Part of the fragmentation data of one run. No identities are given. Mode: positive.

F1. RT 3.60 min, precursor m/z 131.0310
m/z (Th) | 88.966 | 113.964 | 121.962 | 131.031
Int. | 20 | 21 | 33 | 100

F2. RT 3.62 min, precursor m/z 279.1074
m/z (Th) | 99.009 | 149.023 | 167.035 | 167.103 | 173.039 | 240.221 | 257.018 | 263.199 | 277.178 | 277.217
Int. | 11 | 22 | 12 | 10 | 100 | 12 | 11 | 9 | 9 | 8

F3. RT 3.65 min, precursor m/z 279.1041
m/z (Th) | 97.063 | 99.006 | 149.024 | 150.029 | 173.042 | 195.960 | 205.084 | 261.224 | 263.140 | 279.103
Int. | 14 | 20 | 13 | 12 | 100 | 12 | 21 | 27 | 12 | 44

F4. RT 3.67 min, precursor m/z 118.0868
m/z (Th) | 118.040 | 118.087
Int. | 23 | 100

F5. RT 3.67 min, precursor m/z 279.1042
m/z (Th) | 99.004 | 107.070 | 124.086 | 149.029 | 151.031 | 173.043 | 179.174 | 251.079 | 277.199 | 279.106
Int. | 15 | 41 | 20 | 19 | 15 | 100 | 14 | 17 | 15 | 32

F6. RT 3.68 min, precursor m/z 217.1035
m/z (Th) | 101.054 | 148.954 | 173.079 | 174.938 | 181.119 | 190.963 | 196.884 | 217.103
Int. | 10 | 13 | 6 | 16 | 21 | 9 | 5 | 100

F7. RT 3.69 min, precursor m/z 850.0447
m/z (Th) | 299.918 | 317.931 | 324.903 | 337.102 | 486.010 | 655.977 | 675.976 | 808.004 | 809.011 | 850.045
Int. | 7 | 6 | 7 | 6 | 7 | 8 | 9 | 100 | 15 | 39

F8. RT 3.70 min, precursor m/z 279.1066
m/z (Th) | 81.033 | 107.069 | 155.084 | 161.015 | 173.042 | 174.053 | 177.013 | 205.089 | 227.181 | 261.156
Int. | 12 | 27 | 15 | 22 | 100 | 11 | 10 | 23 | 8 | 8

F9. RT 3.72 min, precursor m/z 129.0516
m/z (Th) | 128.078 | 129.052 | 129.508
Int. | 36 | 100 | 20

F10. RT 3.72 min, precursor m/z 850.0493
m/z (Th) | 237.968 | 246.924 | 380.978 | 451.945 | 583.950 | 675.973 | 676.972 | 808.000 | 809.007 | 850.044
Int. | 5 | 7 | 6 | 6 | 5 | 19 | 5 | 100 | 13 | 26

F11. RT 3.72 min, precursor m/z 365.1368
m/z (Th) | 157.129 | 167.064 | 243.097 | 265.147 | 281.199 | 301.002 | 324.006 | 328.213 | 363.250 | 365.142
Int. | 20 | 12 | 14 | 17 | 14 | 7 | 9 | 14 | 11 | 100

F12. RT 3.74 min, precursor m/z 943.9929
m/z (Th) | 167.069 | 176.063 | 537.231 | 562.988 | 563.963 | 640.019 | 645.005 | 656.881 | 755.180 | 943.991
Int. | 11 | 7 | 4 | 6 | 3 | 5 | 5 | 4 | 3 | 100

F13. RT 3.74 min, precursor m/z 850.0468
m/z (Th) | 248.910 | 324.979 | 359.947 | 411.948 | 451.956 | 552.003 | 675.968 | 808.002 | 809.008 | 850.056
Int. | 8 | 7 | 8 | 8 | 7 | 7 | 11 | 100 | 18 | 28

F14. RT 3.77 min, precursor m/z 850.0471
m/z (Th) | 299.931 | 319.939 | 451.937 | 563.959 | 655.991 | 675.985 | 693.983 | 808.002 | 809.005 | 850.047
Int. | 13 | 7 | 8 | 13 | 9 | 18 | 8 | 100 | 18 | 31

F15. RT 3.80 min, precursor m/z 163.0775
m/z (Th) | 104.016 | 137.056
Int. | 13 | 100

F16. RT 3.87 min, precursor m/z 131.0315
m/z (Th) | 130.055 | 130.086 | 130.164 | 131.032
Int. | 47 | 56 | 72 | 100

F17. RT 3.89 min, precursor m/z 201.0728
m/z (Th) | 98.972 | 121.100 | 137.155 | 156.106 | 160.986 | 184.143 | 201.074
Int. | 18 | 16 | 16 | 14 | 14 | 12 | 100

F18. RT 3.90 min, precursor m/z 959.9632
m/z (Th) | 211.066 | 225.935 | 452.865 | 654.750 | 657.990 | 677.046 | 692.957 | 825.967 | 958.002 | 959.962
Int. | 18 | 24 | 19 | 20 | 44 | 26 | 18 | 19 | 35 | 100

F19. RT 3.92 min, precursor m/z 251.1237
m/z (Th) | 83.026 | 145.092 | 147.118 | 183.026 | 197.113 | 217.039 | 229.012 | 229.993 | 245.110 | 251.124
Int. | 22 | 22 | 20 | 16 | 18 | 21 | 14 | 15 | 15 | 100

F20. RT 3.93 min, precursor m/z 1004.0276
m/z (Th) | 84.081 | 229.919 | 393.854 | 537.077 | 564.718 | 612.855 | 625.043 | 858.922 | 943.992 | 944.998
Int. | 8 | 11 | 8 | 7 | 9 | 9 | 7 | 8 | 100 | 15

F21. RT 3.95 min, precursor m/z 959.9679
m/z (Th) | 252.944 | 259.946 | 315.956 | 399.830 | 455.129 | 615.718 | 707.148 | 876.154 | 957.982 | 959.961
Int. | 28 | 21 | 22 | 32 | 27 | 24 | 22 | 23 | 50 | 100

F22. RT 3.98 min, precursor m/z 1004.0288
m/z (Th) | 84.080 | 157.079 | 175.032 | 243.977 | 485.025 | 581.902 | 825.120 | 828.974 | 943.994 | 945.012
Int. | 11 | 9 | 10 | 8 | 10 | 12 | 11 | 13 | 100 | 9

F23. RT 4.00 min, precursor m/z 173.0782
m/z (Th) | 75.045 | 119.995 | 150.017 | 173.080
Int. | 17 | 16 | 15 | 100

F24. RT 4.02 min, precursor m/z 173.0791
m/z (Th) | 131.032 | 132.100 | 149.937 | 173.077
Int. | 15 | 16 | 16 | 100

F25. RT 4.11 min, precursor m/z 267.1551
m/z (Th) | 99.081 | 207.036 | 209.123 | 231.134 | 249.021 | 267.154
Int. | 19 | 8 | 18 | 20 | 12 | 100

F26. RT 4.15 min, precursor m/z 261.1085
m/z (Th) | 116.074 | 167.108 | 181.121 | 182.032 | 193.132 | 227.028 | 261.106
Int. | 17 | 12 | 19 | 12 | 11 | 13 | 100

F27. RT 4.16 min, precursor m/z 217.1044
m/z (Th) | 131.984 | 194.993 | 211.011 | 217.104
Int. | 5 | 24 | 16 | 100

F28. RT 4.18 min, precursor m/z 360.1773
m/z (Th) | 105.035 | 163.077 | 163.106 | 176.126 | 201.130 | 302.841 | 305.211 | 317.089 | 318.127 | 341.276
Int. | 22 | 100 | 26 | 15 | 15 | 17 | 16 | 17 | 12 | 12

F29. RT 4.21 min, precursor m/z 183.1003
m/z (Th) | 97.969 | 131.975 | 137.131 | 142.965 | 154.121 | 159.970 | 165.047 | 165.092 | 177.974 | 183.099
Int. | 21 | 50 | 28 | 28 | 29 | 100 | 34 | 30 | 18 | 50

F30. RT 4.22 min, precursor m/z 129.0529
m/z (Th) | 128.043 | 128.116 | 129.056 | 129.098
Int. | 21 | 19 | 100 | 20

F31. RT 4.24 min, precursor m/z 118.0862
m/z (Th) | 96.153 | 118.086
Int. | 6 | 100

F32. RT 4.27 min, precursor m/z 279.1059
m/z (Th) | 85.086 | 91.058 | 149.021 | 150.025 | 173.042 | 223.095 | 226.844 | 233.069 | 233.149 | 279.103
Int. | 16 | 17 | 31 | 15 | 100 | 15 | 16 | 17 | 18 | 13

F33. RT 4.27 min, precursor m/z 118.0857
m/z (Th) | 99.043 | 100.114 | 118.088
Int. | 10 | 7 | 100

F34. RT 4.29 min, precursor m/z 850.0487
m/z (Th) | 317.938 | 319.932 | 379.024 | 442.014 | 543.985 | 563.971 | 675.984 | 808.002 | 809.001 | 850.044
Int. | 7 | 10 | 11 | 8 | 8 | 11 | 14 | 100 | 36 | 52

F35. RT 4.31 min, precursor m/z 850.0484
m/z (Th) | 257.952 | 317.939 | 402.936 | 429.969 | 451.945 | 675.994 | 808.000 | 808.995 | 847.857 | 850.037
Int. | 9 | 10 | 10 | 9 | 8 | 12 | 100 | 17 | 8 | 20

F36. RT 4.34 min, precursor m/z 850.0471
m/z (Th) | 237.944 | 411.940 | 563.972 | 635.953 | 675.984 | 808.005 | 808.980 | 809.033 | 810.011 | 850.042
Int. | 7 | 7 | 7 | 7 | 18 | 100 | 14 | 14 | 8 | 44

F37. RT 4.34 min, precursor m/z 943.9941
m/z (Th) | 329.147 | 337.106 | 494.836 | 528.865 | 563.952 | 593.375 | 600.843 | 658.983 | 689.159 | 943.996
Int. | 12 | 15 | 21 | 12 | 13 | 14 | 13 | 19 | 16 | 100

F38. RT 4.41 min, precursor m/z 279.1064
m/z (Th) | 81.033 | 123.007 | 149.023 | 173.041 | 233.135 | 239.092 | 257.018 | 263.172 | 277.210 | 279.105
Int. | 40 | 21 | 45 | 100 | 47 | 20 | 21 | 19 | 30 | 33

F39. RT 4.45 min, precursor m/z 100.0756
m/z (Th) | 99.079 | 99.947 | 100.076 | 100.387
Int. | 17 | 11 | 100 | 4

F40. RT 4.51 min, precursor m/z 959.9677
m/z (Th) | 239.126 | 273.981 | 356.977 | 498.503 | 606.890 | 714.953 | 826.013 | 847.944 | 957.977 | 959.955
Int. | 29 | 26 | 27 | 24 | 20 | 25 | 19 | 35 | 44 | 100

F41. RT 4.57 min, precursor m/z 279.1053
m/z (Th) | 81.032 | 99.043 | 123.118 | 149.023 | 173.045 | 219.215 | 221.061 | 245.131 | 261.202 | 279.103
Int. | 24 | 21 | 26 | 46 | 100 | 26 | 25 | 24 | 25 | 35

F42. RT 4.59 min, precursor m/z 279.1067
m/z (Th) | 99.006 | 153.094 | 161.088 | 167.100 | 173.040 | 174.027 | 205.089 | 219.939 | 233.135 | 261.233
Int. | 17 | 20 | 14 | 14 | 100 | 15 | 22 | 17 | 15 | 23

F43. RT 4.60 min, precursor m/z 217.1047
m/z (Th) | 131.971 | 134.019 | 151.935 | 183.101 | 199.102 | 217.104
Int. | 9 | 26 | 19 | 17 | 13 | 100

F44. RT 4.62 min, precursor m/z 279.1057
m/z (Th) | 99.009 | 115.074 | 173.043 | 205.085 | 207.044 | 223.072 | 223.139 | 233.131 | 263.175 | 263.231
Int. | 14 | 18 | 100 | 22 | 14 | 18 | 15 | 14 | 12 | 12

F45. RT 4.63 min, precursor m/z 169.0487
m/z (Th) | 169.050
Int. | 100

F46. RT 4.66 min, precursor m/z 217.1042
m/z (Th) | 95.085 | 183.099 | 217.103
Int. | 22 | 28 | 100

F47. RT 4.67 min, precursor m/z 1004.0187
m/z (Th) | 279.122 | 490.961 | 494.656 | 512.973 | 601.294 | 672.913 | 943.988 | 944.983 | 945.045 | 946.026
Int. | 14 | 19 | 16 | 11 | 15 | 13 | 100 | 30 | 11 | 13

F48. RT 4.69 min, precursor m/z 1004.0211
m/z (Th) | 251.098 | 270.798 | 327.248 | 557.900 | 630.045 | 725.056 | 853.984 | 890.695 | 943.988 | 944.997
Int. | 13 | 22 | 19 | 15 | 17 | 13 | 15 | 13 | 100 | 16

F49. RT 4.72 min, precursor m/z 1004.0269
m/z (Th) | 84.082 | 189.041 | 520.052 | 622.341 | 669.096 | 694.991 | 789.619 | 922.050 | 943.998 | 944.989
Int. | 13 | 8 | 7 | 10 | 9 | 8 | 6 | 6 | 100 | 28

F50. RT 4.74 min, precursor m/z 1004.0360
m/z (Th) | 377.024 | 420.947 | 460.813 | 517.216 | 520.746 | 624.051 | 943.909 | 943.991 | 945.009 | 982.370
Int. | 10 | 8 | 11 | 7 | 9 | 8 | 8 | 100 | 34 | 8

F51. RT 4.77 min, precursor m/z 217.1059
m/z (Th) | 87.050 | 111.085 | 175.079 | 190.971 | 200.206 | 200.243 | 217.106
Int. | 24 | 13 | 27 | 19 | 5 | 6 | 100

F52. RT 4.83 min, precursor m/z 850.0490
m/z (Th) | 175.997 | 229.911 | 245.936 | 249.888 | 337.936 | 543.965 | 675.997 | 808.001 | 809.010 | 850.040
Int. | 5 | 9 | 6 | 7 | 6 | 7 | 8 | 100 | 12 | 49

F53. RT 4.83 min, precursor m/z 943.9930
m/z (Th) | 249.154 | 250.980 | 311.260 | 347.244 | 395.029 | 480.987 | 678.791 | 770.977 | 794.981 | 943.983
Int. | 14 | 10 | 7 | 6 | 6 | 6 | 9 | 8 | 11 | 100

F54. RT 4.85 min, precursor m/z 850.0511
m/z (Th) | 235.969 | 236.960 | 299.924 | 319.935 | 433.935 | 451.952 | 543.964 | 807.997 | 809.006 | 850.048
Int. | 8 | 11 | 9 | 14 | 8 | 10 | 11 | 100 | 19 | 29

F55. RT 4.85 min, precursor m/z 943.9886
m/z (Th) | 247.099 | 301.016 | 379.276 | 399.043 | 475.013 | 669.166 | 669.234 | 693.719 | 858.971 | 943.979
Int. | 11 | 13 | 9 | 11 | 9 | 9 | 13 | 9 | 10 | 100

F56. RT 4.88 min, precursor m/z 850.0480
m/z (Th) | 216.962 | 277.968 | 299.927 | 338.937 | 451.961 | 676.015 | 738.128 | 807.997 | 809.000 | 850.043
Int. | 5 | 6 | 9 | 6 | 7 | 5 | 6 | 100 | 10 | 31

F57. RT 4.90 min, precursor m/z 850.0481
m/z (Th) | 175.987 | 247.006 | 357.961 | 543.956 | 675.975 | 676.027 | 695.988 | 808.006 | 809.009 | 850.044
Int. | 17 | 12 | 12 | 16 | 21 | 25 | 12 | 100 | 27 | 95

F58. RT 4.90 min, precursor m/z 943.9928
m/z (Th) | 250.858 | 262.196 | 281.015 | 406.803 | 545.111 | 643.069 | 755.133 | 850.052 | 940.378 | 943.996
Int. | 11 | 9 | 11 | 15 | 12 | 16 | 8 | 8 | 8 | 100

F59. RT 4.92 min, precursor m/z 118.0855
m/z (Th) | 118.086 | 118.121 | 118.207
Int. | 100 | 11 | 3

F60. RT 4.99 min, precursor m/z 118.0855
m/z (Th) | 117.109 | 118.048 | 118.087
Int. | 12 | 16 | 100

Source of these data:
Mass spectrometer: maXis
Study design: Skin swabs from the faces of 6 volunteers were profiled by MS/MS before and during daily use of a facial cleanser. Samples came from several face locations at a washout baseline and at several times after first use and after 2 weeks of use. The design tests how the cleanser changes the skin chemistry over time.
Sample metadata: run type: blank
Title: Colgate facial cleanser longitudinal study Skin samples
